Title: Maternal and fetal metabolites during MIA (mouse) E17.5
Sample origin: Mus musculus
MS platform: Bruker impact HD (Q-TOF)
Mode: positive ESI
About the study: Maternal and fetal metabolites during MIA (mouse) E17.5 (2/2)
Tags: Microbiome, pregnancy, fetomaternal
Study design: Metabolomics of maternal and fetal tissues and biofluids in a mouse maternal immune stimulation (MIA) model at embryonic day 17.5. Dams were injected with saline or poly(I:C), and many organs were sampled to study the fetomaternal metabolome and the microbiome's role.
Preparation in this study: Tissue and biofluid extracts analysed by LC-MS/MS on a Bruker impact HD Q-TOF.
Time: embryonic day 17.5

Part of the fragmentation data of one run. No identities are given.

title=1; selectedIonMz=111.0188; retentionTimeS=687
m/z (Th),Abundance
78.9979,68.6
88.0025,100.0
88.0996,15.9
97.0076,70.6
97.9960,25.2
100.0114,67.4
106.0138,35.3
106.9934,14.3
107.0171,13.2
109.0187,47.3
//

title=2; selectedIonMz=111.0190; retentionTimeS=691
m/z (Th),Abundance
78.9969,16.3
88.0030,100.0
88.9981,10.6
91.0071,11.3
93.0017,12.3
93.9962,5.8
97.0087,50.5
100.0076,28.2
106.0115,6.1
111.0177,10.0
//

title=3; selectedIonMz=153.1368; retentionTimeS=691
m/z (Th),Abundance
110.0721,13.6
113.9388,9.9
117.9535,6.5
126.9628,6.8
153.1357,100.0
//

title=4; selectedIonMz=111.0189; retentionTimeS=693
m/z (Th),Abundance
78.9985,41.0
83.9986,34.5
88.0041,100.0
89.0009,28.0
91.0107,24.5
97.0087,34.0
97.9885,16.5
100.0118,41.0
106.0139,16.5
109.0191,38.5
//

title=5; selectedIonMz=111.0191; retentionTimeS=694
m/z (Th),Abundance
78.9995,40.0
83.9943,38.3
88.0023,38.9
88.9998,21.7
93.0002,18.3
97.0073,100.0
97.9997,12.0
100.0132,13.1
101.0089,18.3
//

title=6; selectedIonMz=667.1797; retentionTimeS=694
m/z (Th),Abundance
486.1514,18.8
590.1697,17.7
630.2462,23.2
631.1631,100.0
632.1633,40.2
663.7473,22.5
664.4196,22.8
664.9510,26.8
665.4580,22.5
667.1767,48.6
//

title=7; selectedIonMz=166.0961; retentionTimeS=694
m/z (Th),Abundance
124.0870,29.2
125.0673,8.8
128.9537,6.8
134.0620,10.1
150.0626,7.1
166.0937,100.0
//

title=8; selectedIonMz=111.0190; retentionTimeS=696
m/z (Th),Abundance
78.9975,21.4
81.0592,6.1
88.0044,100.0
97.0082,32.8
98.0013,6.9
98.9980,13.0
99.9300,4.1
100.0109,27.2
109.0175,24.4
//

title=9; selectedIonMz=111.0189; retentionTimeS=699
m/z (Th),Abundance
78.9996,39.2
79.9946,13.7
83.9959,15.1
88.0023,100.0
89.0004,30.2
93.0003,11.8
97.0072,47.6
97.9966,11.3
100.0091,29.7
101.8565,16.5
//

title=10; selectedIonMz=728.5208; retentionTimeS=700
m/z (Th),Abundance
86.0964,6.7
146.9805,44.0
184.0720,45.0
523.4717,18.7
545.4532,22.7
546.4667,7.0
669.4448,27.0
670.4492,8.7
725.5327,9.6
728.5197,100.0
//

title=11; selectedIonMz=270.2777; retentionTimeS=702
m/z (Th),Abundance
79.0525,4.6
84.0793,12.5
170.1612,7.6
186.8767,6.7
211.0018,8.1
252.2676,6.5
270.2796,100.0
//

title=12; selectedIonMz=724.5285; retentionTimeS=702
m/z (Th),Abundance
146.9801,16.0
279.2656,15.7
361.2730,80.7
362.2799,21.5
364.2601,34.1
523.4719,13.8
545.4512,14.0
583.5123,20.9
669.4401,13.3
724.5286,100.0
//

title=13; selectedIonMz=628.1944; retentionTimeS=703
m/z (Th),Abundance
223.0618,45.9
225.0416,26.1
266.9990,23.7
281.0518,24.3
285.0076,23.3
299.0607,26.3
355.0672,75.4
371.1001,100.0
372.1020,34.2
373.0935,16.8
//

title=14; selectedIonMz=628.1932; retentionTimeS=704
m/z (Th),Abundance
207.0307,18.6
223.0607,49.8
225.0420,32.4
285.0104,27.2
299.0604,35.0
355.0681,72.2
356.0668,18.7
371.1001,100.0
372.0994,26.6
445.1158,21.9
//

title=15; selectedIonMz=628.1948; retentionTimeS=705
m/z (Th),Abundance
207.0303,17.5
223.0620,46.6
225.0414,26.2
281.0497,16.3
297.0796,16.4
355.0700,37.3
359.0259,20.8
371.0981,100.0
373.0949,18.1
445.1181,24.7
//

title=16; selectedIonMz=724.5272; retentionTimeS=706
m/z (Th),Abundance
146.9799,11.5
203.1767,8.6
279.2667,16.2
361.2728,95.9
362.2758,24.3
364.2585,50.0
484.2791,10.2
583.5089,33.2
584.5101,8.8
724.5280,100.0
//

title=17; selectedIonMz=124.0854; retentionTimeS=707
m/z (Th),Abundance
94.8731,3.6
97.0744,3.5
112.9498,3.1
115.9589,3.6
124.0857,100.0
//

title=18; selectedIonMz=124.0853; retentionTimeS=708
m/z (Th),Abundance
83.0582,3.0
124.0855,100.0
//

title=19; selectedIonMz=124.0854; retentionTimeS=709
m/z (Th),Abundance
106.0312,2.4
115.9603,2.5
124.0861,100.0
//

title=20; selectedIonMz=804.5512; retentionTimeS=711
m/z (Th),Abundance
146.9807,23.3
184.0722,65.4
185.0766,5.5
599.5085,6.0
621.4839,37.7
622.4741,6.8
745.4781,27.8
746.4729,13.4
747.4781,5.2
804.5520,100.0
//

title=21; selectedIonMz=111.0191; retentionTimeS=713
m/z (Th),Abundance
78.9989,83.4
88.0020,98.3
89.0007,18.2
97.0086,100.0
100.0104,68.6
106.0137,40.5
//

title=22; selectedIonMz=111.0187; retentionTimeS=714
m/z (Th),Abundance
82.9037,19.5
88.0048,100.0
91.0040,14.5
92.9978,15.1
97.0068,16.4
97.9986,18.2
100.0114,69.2
106.0147,15.1
109.0186,39.0
111.0178,16.4
//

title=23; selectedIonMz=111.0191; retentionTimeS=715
m/z (Th),Abundance
78.9980,55.2
83.9947,11.6
88.0033,100.0
89.0014,9.1
97.0082,72.5
98.0059,8.7
99.8607,5.6
100.0131,25.0
106.0137,14.3
109.0175,8.3
//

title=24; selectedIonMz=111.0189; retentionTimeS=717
m/z (Th),Abundance
78.9975,29.9
83.9948,15.3
88.0027,100.0
91.0035,15.3
97.0093,18.6
98.9943,21.5
106.0162,13.6
109.0192,41.8
111.0208,18.6
//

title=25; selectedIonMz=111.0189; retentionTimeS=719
m/z (Th),Abundance
78.9981,28.4
83.9962,10.6
88.0031,100.0
91.0072,11.7
97.0090,53.8
98.0119,12.1
98.9139,5.3
100.0113,23.5
106.0136,39.0
109.0181,19.7
//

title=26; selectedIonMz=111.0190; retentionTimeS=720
m/z (Th),Abundance
78.9991,22.1
84.0001,13.6
88.0040,11.4
88.1075,11.1
89.0012,11.1
97.0088,100.0
97.9979,13.3
101.0077,10.0
106.0126,12.9
109.0171,23.2
//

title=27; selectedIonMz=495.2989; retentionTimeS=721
m/z (Th),Abundance
132.1531,3.0
162.1245,2.9
165.0670,2.2
167.9960,2.5
326.2638,3.5
339.8724,2.5
493.2367,2.5
493.2762,3.6
493.3125,9.2
495.2985,100.0
//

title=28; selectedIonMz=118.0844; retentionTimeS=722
m/z (Th),Abundance
104.9327,7.4
118.0849,100.0
//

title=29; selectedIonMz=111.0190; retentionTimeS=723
m/z (Th),Abundance
78.9958,33.8
84.9444,11.5
84.9910,26.6
88.0033,51.1
89.0012,43.2
97.0076,100.0
106.0131,18.0
109.0135,23.0
//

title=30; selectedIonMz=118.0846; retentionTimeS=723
m/z (Th),Abundance
94.9451,7.2
98.9601,7.5
118.0850,100.0
//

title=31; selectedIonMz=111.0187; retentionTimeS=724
m/z (Th),Abundance
79.0006,100.0
88.0053,93.5
97.0073,66.4
97.9981,16.4
98.9982,22.9
100.0089,16.4
102.0458,16.4
106.0128,52.4
109.0175,43.4
//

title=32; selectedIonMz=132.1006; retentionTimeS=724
m/z (Th),Abundance
86.0934,51.6
87.0906,12.9
88.0036,19.8
92.0272,10.1
101.0087,12.0
111.0148,18.0
112.0190,15.2
115.9623,7.8
121.9651,20.3
132.1028,100.0
//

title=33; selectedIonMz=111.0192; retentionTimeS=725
m/z (Th),Abundance
78.9980,100.0
88.0039,65.6
92.9993,9.1
97.0092,45.1
98.0021,11.9
106.0113,23.7
109.0177,20.2
111.0174,15.4
//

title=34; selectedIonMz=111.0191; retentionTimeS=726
m/z (Th),Abundance
78.9975,11.7
84.9437,9.3
88.0045,71.7
97.0091,100.0
100.0089,21.9
109.0197,50.2
//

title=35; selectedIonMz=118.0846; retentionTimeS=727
m/z (Th),Abundance
106.5183,7.9
118.0847,100.0
//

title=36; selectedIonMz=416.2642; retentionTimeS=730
m/z (Th),Abundance
97.0292,17.6
184.0727,19.7
198.9992,14.8
394.2533,25.8
395.7533,100.0
396.2528,36.1
396.7486,64.6
404.7532,65.8
405.2569,30.6
405.7477,24.9
//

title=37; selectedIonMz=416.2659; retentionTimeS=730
m/z (Th),Abundance
282.2731,9.2
298.1472,7.7
394.2474,13.0
395.7192,10.1
395.7538,100.0
396.2534,44.1
396.7524,51.5
397.2470,19.8
404.7555,61.0
406.2564,10.1
//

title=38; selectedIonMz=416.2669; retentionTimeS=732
m/z (Th),Abundance
169.0034,11.8
184.0707,14.2
311.1396,12.5
373.2542,11.8
394.2636,14.5
395.7510,100.0
396.2460,38.8
396.7561,54.4
404.7108,12.8
404.7593,89.8
//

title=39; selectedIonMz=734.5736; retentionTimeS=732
m/z (Th),Abundance
184.0720,100.0
185.0761,5.9
282.2780,5.7
554.5159,9.1
572.5244,30.6
573.5293,9.4
732.5550,51.2
734.5685,27.1
//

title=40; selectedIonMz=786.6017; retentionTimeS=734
m/z (Th),Abundance
146.9804,5.3
184.0719,100.0
185.0746,4.3
782.5665,16.9
783.5692,22.0
784.5746,7.8
786.6005,56.9
//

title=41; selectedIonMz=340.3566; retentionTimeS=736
m/z (Th),Abundance
88.0726,3.8
110.9758,6.7
111.1059,5.5
123.0371,5.7
139.1437,6.7
154.9905,8.0
170.9930,4.8
241.0743,5.9
338.3393,10.1
340.3575,100.0
//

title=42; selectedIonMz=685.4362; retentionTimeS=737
m/z (Th),Abundance
87.0440,4.4
184.0714,100.0
685.4308,78.7
//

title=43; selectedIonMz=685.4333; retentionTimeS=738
m/z (Th),Abundance
124.9999,4.8
184.0724,100.0
685.4351,55.6
//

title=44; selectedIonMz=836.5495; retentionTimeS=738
m/z (Th),Abundance
146.9806,7.0
184.0720,100.0
341.3058,8.4
651.5350,59.9
652.5349,16.3
653.5540,8.8
655.5598,6.6
833.5782,6.3
834.6080,24.5
836.5472,17.7
//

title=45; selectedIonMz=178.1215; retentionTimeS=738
m/z (Th),Abundance
117.0661,7.6
119.0451,17.5
122.0096,9.1
178.1183,100.0
//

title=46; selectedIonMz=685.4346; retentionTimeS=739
m/z (Th),Abundance
124.9975,4.2
184.0725,100.0
685.4380,58.8
//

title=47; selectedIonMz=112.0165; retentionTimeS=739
m/z (Th),Abundance
83.9945,28.5
88.0022,100.0
89.0007,66.8
94.0615,18.7
97.0093,63.2
98.0070,74.1
100.0104,71.5
103.1424,16.6
109.0170,45.1
110.0110,42.0
//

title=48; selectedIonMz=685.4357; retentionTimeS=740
m/z (Th),Abundance
125.0000,5.9
184.0726,100.0
685.4344,89.0
//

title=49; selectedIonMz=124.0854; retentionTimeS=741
m/z (Th),Abundance
79.9078,2.0
80.0489,1.9
124.0851,100.0
//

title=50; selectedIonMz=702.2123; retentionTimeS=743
m/z (Th),Abundance
184.0721,100.0
223.0618,26.8
225.0423,27.5
299.0601,36.1
355.0685,66.2
359.0262,37.0
371.1001,71.9
429.0873,32.5
445.1184,34.4
446.1210,29.2
//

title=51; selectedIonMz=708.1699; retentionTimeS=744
m/z (Th),Abundance
184.0716,90.5
356.0687,20.6
357.0714,16.5
373.1004,21.5
374.0986,15.3
495.2560,16.1
551.3290,19.0
663.4587,18.1
706.5327,41.9
708.1707,100.0
//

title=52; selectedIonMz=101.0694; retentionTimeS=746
m/z (Th),Abundance
93.9985,3.4
98.9951,4.9
101.0690,100.0
//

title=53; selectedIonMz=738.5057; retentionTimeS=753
m/z (Th),Abundance
184.0725,50.9
185.0744,9.7
203.1789,6.8
311.2548,18.2
330.2770,7.0
597.4856,100.0
598.4890,44.1
599.4906,7.7
735.5647,14.8
738.5068,62.5
//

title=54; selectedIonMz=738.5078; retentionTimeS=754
m/z (Th),Abundance
184.0717,66.8
311.2570,28.9
597.4875,100.0
598.4884,39.9
599.4990,11.6
683.4847,6.7
734.5772,7.9
735.5704,25.7
736.5672,6.6
738.5121,79.3
//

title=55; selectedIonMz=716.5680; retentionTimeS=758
m/z (Th),Abundance
184.0715,87.0
252.2655,21.4
264.2675,100.0
265.2708,15.3
518.4938,23.6
519.4906,13.4
536.5019,46.0
537.5101,12.2
698.5583,77.1
699.5591,36.7
//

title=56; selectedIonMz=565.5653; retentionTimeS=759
m/z (Th),Abundance
281.2961,19.2
282.2799,59.8
299.3030,16.3
309.3309,11.2
310.3104,68.7
311.3154,13.5
327.3357,14.0
562.5600,14.5
563.5713,12.3
565.5676,100.0
//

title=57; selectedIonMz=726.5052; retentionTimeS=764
m/z (Th),Abundance
146.9802,31.5
184.0724,49.6
521.4609,18.5
522.4611,5.9
543.4442,13.9
667.4327,17.1
668.4322,11.7
685.4385,16.7
686.4394,11.1
726.5075,100.0
//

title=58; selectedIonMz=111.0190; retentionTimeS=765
m/z (Th),Abundance
78.9970,39.2
83.9956,25.3
88.0040,100.0
89.0015,16.3
97.0084,70.6
98.0002,16.3
100.0084,13.1
106.0138,26.1
109.0177,30.6
111.0189,20.4
//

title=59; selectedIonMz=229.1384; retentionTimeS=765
m/z (Th),Abundance
119.9718,10.0
129.9732,9.2
137.9610,7.3
145.9605,10.3
151.1136,7.3
155.1070,9.6
181.9757,10.3
200.1120,11.5
211.1280,13.8
229.1414,100.0
//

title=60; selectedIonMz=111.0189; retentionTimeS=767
m/z (Th),Abundance
78.9994,52.9
83.9930,13.2
88.0023,100.0
92.0048,14.5
97.0084,61.7
97.9907,13.2
100.0125,20.7
106.0114,11.5
//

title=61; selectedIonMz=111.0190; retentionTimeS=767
m/z (Th),Abundance
79.9982,20.6
88.0027,100.0
91.0103,13.9
97.0065,47.5
100.0116,14.3
106.0139,11.3
109.0166,26.0
111.0166,24.8
//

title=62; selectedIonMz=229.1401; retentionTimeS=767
m/z (Th),Abundance
129.9649,6.7
145.9538,8.7
148.0864,9.0
211.1214,6.4
229.1438,100.0
//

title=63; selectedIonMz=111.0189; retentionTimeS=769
m/z (Th),Abundance
78.9966,15.3
83.9946,36.9
88.0039,100.0
97.0094,91.1
97.0701,8.9
97.9974,14.6
101.1196,10.8
106.0171,14.0
107.0098,14.0
109.0180,74.5
//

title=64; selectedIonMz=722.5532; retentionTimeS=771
m/z (Th),Abundance
184.0719,100.0
266.2840,5.0
556.5287,6.1
557.5352,9.6
667.4279,10.7
686.4349,5.2
719.5630,14.8
720.5052,10.3
720.5651,21.5
722.5522,98.4
//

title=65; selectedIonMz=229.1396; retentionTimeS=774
m/z (Th),Abundance
115.9591,4.2
119.9751,13.6
129.9641,5.4
145.9377,6.3
145.9551,7.3
162.9912,6.3
186.9751,3.6
209.9903,6.3
226.2587,3.9
229.1403,100.0
//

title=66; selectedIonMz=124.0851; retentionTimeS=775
m/z (Th),Abundance
83.0608,1.3
124.0855,100.0
//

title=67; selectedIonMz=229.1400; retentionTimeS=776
m/z (Th),Abundance
90.9738,11.0
129.9667,10.6
145.9483,14.0
148.0868,15.7
170.0903,8.1
184.8833,9.3
186.9811,9.7
188.9842,8.5
205.9713,12.3
229.1401,100.0
//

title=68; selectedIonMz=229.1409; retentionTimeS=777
m/z (Th),Abundance
121.9680,6.2
129.9677,11.0
149.1049,8.3
163.9578,11.0
165.9726,9.8
188.0742,8.3
189.1127,12.8
212.1275,6.5
213.1080,7.4
229.1392,100.0
//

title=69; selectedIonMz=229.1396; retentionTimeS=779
m/z (Th),Abundance
119.9781,7.0
142.9873,9.8
148.0848,9.5
182.8895,9.5
186.9801,24.5
188.1169,9.2
188.9430,8.0
189.1085,11.0
204.9860,11.3
229.1417,100.0
//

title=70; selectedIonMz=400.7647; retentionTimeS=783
m/z (Th),Abundance
184.0721,100.0
371.2540,31.0
371.7537,35.4
380.2474,68.3
381.2499,27.1
382.2505,21.8
389.2579,77.7
389.7571,66.8
390.2550,61.8
390.7537,18.6
//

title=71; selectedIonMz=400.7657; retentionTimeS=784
m/z (Th),Abundance
184.0721,100.0
270.0159,13.2
371.2445,18.6
372.2465,20.7
380.2471,15.6
381.2490,12.4
389.2560,82.5
389.7574,27.3
390.2539,31.5
390.7565,26.0
//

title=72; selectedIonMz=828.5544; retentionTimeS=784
m/z (Th),Abundance
146.9801,31.2
184.0725,24.7
305.9760,19.9
645.4859,26.5
646.4824,11.8
769.4807,31.0
770.4803,10.8
825.4867,16.4
826.4878,13.2
828.5521,100.0
//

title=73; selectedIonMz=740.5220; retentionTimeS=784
m/z (Th),Abundance
164.0049,26.0
184.0711,21.0
577.5146,32.6
597.4936,10.4
599.4983,47.1
600.5133,13.9
603.5387,12.2
683.4906,10.2
697.4887,13.0
740.5226,100.0
//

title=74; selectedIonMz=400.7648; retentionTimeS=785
m/z (Th),Abundance
184.0719,100.0
294.1530,15.4
371.2435,31.1
372.2310,10.3
380.2512,44.9
380.7452,8.2
389.2551,43.6
389.7600,14.0
390.2589,33.1
390.7549,10.1
//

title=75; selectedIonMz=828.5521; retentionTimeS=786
m/z (Th),Abundance
146.9801,35.5
184.0730,22.2
305.9795,13.4
623.5034,9.4
645.4825,56.2
646.4832,13.9
769.4801,30.4
770.4831,16.5
825.4886,15.5
828.5522,100.0
//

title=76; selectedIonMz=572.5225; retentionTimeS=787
m/z (Th),Abundance
252.2673,9.4
264.2702,21.6
265.2559,6.5
282.2794,41.2
283.2800,17.8
300.2867,31.7
536.5037,17.0
554.5089,36.3
555.5307,10.9
572.5256,100.0
//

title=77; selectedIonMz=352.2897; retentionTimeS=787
m/z (Th),Abundance
125.0027,13.4
145.0133,12.1
184.0727,100.0
230.1404,13.0
237.1142,23.5
264.2643,72.5
265.2760,17.0
269.1852,13.4
322.2198,12.1
343.2880,51.8
//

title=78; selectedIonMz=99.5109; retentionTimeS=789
m/z (Th),Abundance
78.9989,75.9
83.9960,20.7
89.0042,37.9
90.9927,22.4
97.0059,100.0
//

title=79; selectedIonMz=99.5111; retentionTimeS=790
m/z (Th),Abundance
74.9379,26.7
78.0457,46.7
97.0104,100.0
//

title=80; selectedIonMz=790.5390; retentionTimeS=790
m/z (Th),Abundance
184.0715,100.0
185.0744,8.1
605.5485,8.3
649.5177,89.9
650.5201,38.2
651.5266,8.5
786.5995,13.9
787.5995,18.6
788.6155,7.9
790.5383,68.0
//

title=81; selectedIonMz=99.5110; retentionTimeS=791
m/z (Th),Abundance
78.9965,21.6
79.9984,39.2
88.0026,100.0
//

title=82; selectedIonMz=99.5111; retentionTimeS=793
m/z (Th),Abundance
78.9967,51.4
79.9977,12.4
83.9947,7.6
87.0020,9.5
88.0028,100.0
89.0017,10.5
97.0086,50.5
97.9971,10.5
//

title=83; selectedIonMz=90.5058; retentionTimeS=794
m/z (Th),Abundance
77.9991,5.0
78.9839,5.0
78.9983,27.3
79.9943,4.3
83.9973,14.2
87.8883,7.0
88.0029,100.0
89.0031,6.6
//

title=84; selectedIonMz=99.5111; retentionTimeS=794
m/z (Th),Abundance
78.9981,43.9
83.9943,13.2
88.0038,100.0
88.9986,13.9
92.9443,8.3
96.9882,4.5
97.0092,73.0
97.8550,4.9
98.0067,27.3
//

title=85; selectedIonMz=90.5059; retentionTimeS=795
m/z (Th),Abundance
78.9983,57.0
83.9965,4.5
88.0026,100.0
89.0011,17.6
//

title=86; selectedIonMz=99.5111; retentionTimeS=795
m/z (Th),Abundance
74.9367,9.8
78.9984,35.5
79.9937,6.9
83.9966,18.0
88.0041,100.0
89.0000,29.9
92.9997,19.4
96.0078,4.0
97.0087,95.5
98.0006,10.1
//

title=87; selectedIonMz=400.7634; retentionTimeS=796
m/z (Th),Abundance
184.0721,97.3
371.2447,38.5
371.7486,22.6
380.2520,40.0
380.7509,21.8
381.2494,22.5
389.2558,100.0
389.7580,32.0
390.2532,54.5
390.7527,20.6
//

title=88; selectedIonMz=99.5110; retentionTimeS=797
m/z (Th),Abundance
78.9987,45.3
79.9943,12.7
87.0010,8.3
88.0024,87.0
88.9998,19.3
93.0017,10.1
96.0080,7.4
97.0092,100.0
98.0061,32.6
//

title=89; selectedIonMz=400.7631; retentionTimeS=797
m/z (Th),Abundance
184.0719,100.0
371.2466,35.7
371.7481,16.5
372.2468,16.0
380.2499,44.5
380.7481,14.3
381.2504,21.3
389.2545,74.6
389.7573,27.7
390.2558,30.2
//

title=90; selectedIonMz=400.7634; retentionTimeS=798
m/z (Th),Abundance
184.0714,100.0
371.2456,39.5
371.7432,20.0
372.2470,24.0
379.2507,17.3
380.2505,48.8
380.7499,19.5
389.2564,81.0
389.7577,42.4
390.2548,40.1
//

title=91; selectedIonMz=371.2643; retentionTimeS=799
m/z (Th),Abundance
136.0607,8.0
180.9521,13.7
198.9693,7.7
247.1647,7.0
264.2702,21.6
265.1675,6.9
324.0671,7.2
362.2606,18.7
362.7684,7.0
371.2639,100.0
//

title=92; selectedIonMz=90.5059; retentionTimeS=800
m/z (Th),Abundance
77.9963,32.9
78.9977,35.8
82.9968,10.9
87.0032,100.0
88.0028,87.2
89.0014,9.8
//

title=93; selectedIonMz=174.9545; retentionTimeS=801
m/z (Th),Abundance
110.9184,10.6
125.9851,8.8
132.9559,12.3
133.9295,100.0
141.9416,6.5
147.0019,7.1
149.9897,6.9
151.0055,7.9
151.9376,28.5
167.9698,8.1
//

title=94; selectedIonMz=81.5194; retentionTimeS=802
m/z (Th),Abundance
76.5147,22.4
79.0166,100.0
//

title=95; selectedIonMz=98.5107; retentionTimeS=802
m/z (Th),Abundance
77.9984,53.4
78.9967,23.3
82.9951,9.6
86.0038,13.4
87.0034,85.9
88.0033,55.5
88.9998,22.9
93.0043,13.7
96.0075,58.2
97.0084,100.0
//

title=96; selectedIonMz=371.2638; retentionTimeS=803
m/z (Th),Abundance
162.9456,23.5
180.9576,22.2
240.0294,6.4
244.1354,6.8
248.1460,9.9
264.2683,9.0
326.8041,7.3
344.3896,6.8
362.2581,24.9
371.2664,100.0
//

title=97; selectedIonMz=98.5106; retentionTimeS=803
m/z (Th),Abundance
77.9989,40.6
84.0020,6.1
86.0074,11.2
87.0039,100.0
88.0024,51.8
89.0014,6.3
90.0074,9.8
95.0290,7.1
96.0064,25.6
97.0090,20.7
//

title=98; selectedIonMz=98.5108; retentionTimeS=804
m/z (Th),Abundance
76.9974,7.4
77.9968,35.3
83.9842,7.2
87.0027,100.0
88.0027,92.3
90.0080,16.4
93.9971,8.9
95.0100,7.4
96.0059,48.1
97.0075,25.1
//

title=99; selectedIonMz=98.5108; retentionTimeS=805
m/z (Th),Abundance
77.0031,12.6
77.9976,24.0
82.9958,16.8
86.0078,14.5
87.0032,100.0
88.0031,31.4
88.0211,13.0
88.9993,10.1
96.0082,29.3
97.0086,22.9
//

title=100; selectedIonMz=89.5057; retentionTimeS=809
m/z (Th),Abundance
77.9975,29.9
86.0052,7.2
87.0026,100.0
//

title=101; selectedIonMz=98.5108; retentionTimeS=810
m/z (Th),Abundance
77.9976,69.2
82.9955,12.7
86.0048,15.3
87.0030,100.0
88.0041,22.5
88.9508,4.6
96.0085,63.0
97.0085,37.4
//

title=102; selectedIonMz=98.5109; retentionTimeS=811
m/z (Th),Abundance
77.9980,52.6
78.9994,12.0
82.9947,8.8
87.0031,100.0
87.9187,4.1
88.0043,20.2
90.9459,6.6
95.0136,5.9
96.0070,56.3
97.0084,29.6
//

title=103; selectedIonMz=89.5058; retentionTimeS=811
m/z (Th),Abundance
77.9973,29.4
82.9955,7.8
86.0047,4.2
87.0030,100.0
//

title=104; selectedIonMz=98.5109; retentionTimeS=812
m/z (Th),Abundance
77.9982,39.0
86.0057,13.8
87.0031,100.0
88.0039,7.7
90.9450,4.4
96.0069,40.9
97.0089,10.9
//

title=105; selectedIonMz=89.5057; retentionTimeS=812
m/z (Th),Abundance
77.9978,33.2
82.9953,10.0
86.0055,10.1
87.0029,100.0
//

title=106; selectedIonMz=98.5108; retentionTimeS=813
m/z (Th),Abundance
77.9982,23.1
86.0043,7.0
87.0029,100.0
96.0073,43.2
//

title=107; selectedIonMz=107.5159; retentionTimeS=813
m/z (Th),Abundance
76.9219,82.3
77.0016,43.6
77.9992,51.6
86.0077,83.9
87.0029,64.5
93.0192,58.1
95.0115,100.0
96.0009,46.8
104.0101,45.2
105.9345,32.3
//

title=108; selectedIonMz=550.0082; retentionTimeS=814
m/z (Th),Abundance
115.9575,24.9
133.9704,8.8
250.9120,4.5
525.9980,4.7
526.9934,100.0
527.4932,27.5
527.9956,13.8
538.4888,7.3
//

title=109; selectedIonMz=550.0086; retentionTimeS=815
m/z (Th),Abundance
115.9581,32.8
133.9680,13.8
247.9307,4.9
319.9285,5.6
525.9960,4.2
526.9935,100.0
527.4938,25.1
527.9985,5.2
537.0012,6.1
538.4982,8.7
//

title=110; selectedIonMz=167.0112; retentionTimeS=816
m/z (Th),Abundance
84.9591,93.3
102.9641,9.8
125.9847,100.0
142.9629,7.2
143.9966,35.2
145.9741,4.1
162.0072,5.0
//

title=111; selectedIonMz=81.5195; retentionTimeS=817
m/z (Th),Abundance
76.5133,12.5
79.0167,100.0
79.5156,7.0
//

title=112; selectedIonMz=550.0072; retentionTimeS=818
m/z (Th),Abundance
115.9585,17.6
133.9675,5.5
229.9212,4.0
525.9919,4.2
526.9908,100.0
527.4910,30.1
527.9967,9.4
538.4995,10.3
//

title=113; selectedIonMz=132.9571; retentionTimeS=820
m/z (Th),Abundance
80.9914,24.2
86.0956,100.0
90.9002,35.4
98.0099,17.9
112.0167,14.6
113.9618,88.3
119.0335,28.7
121.9577,16.7
125.9685,15.0
132.9606,28.3
//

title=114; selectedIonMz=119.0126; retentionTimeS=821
m/z (Th),Abundance
85.9427,21.5
94.9412,17.7
99.9513,15.4
103.0144,20.0
108.0141,100.0
110.9739,19.2
112.9779,29.2
113.9598,43.8
117.0132,17.7
119.0126,60.8
//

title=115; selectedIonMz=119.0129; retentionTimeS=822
m/z (Th),Abundance
76.9335,16.3
78.9823,11.8
90.9009,10.7
99.9504,16.9
100.0679,14.6
108.0126,100.0
112.9763,16.9
113.9604,9.6
//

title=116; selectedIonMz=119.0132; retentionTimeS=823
m/z (Th),Abundance
89.9658,19.2
98.0124,17.4
99.0119,22.4
101.0725,27.3
104.9416,23.6
105.0145,21.1
107.0155,45.3
108.0146,100.0
108.0411,18.6
113.9640,31.0
//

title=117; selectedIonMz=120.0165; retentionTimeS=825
m/z (Th),Abundance
78.0005,16.4
88.9521,11.3
99.0104,36.1
103.9402,11.8
107.9890,16.0
108.0135,100.0
109.0113,30.2
112.9775,42.4
117.0127,14.3
118.0243,16.0
//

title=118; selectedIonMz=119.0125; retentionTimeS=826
m/z (Th),Abundance
76.9327,19.2
101.0089,20.5
107.0942,22.6
108.0126,100.0
109.0027,17.1
112.9805,16.4
113.9615,35.6
114.9555,23.3
117.0216,25.3
119.0140,18.5
//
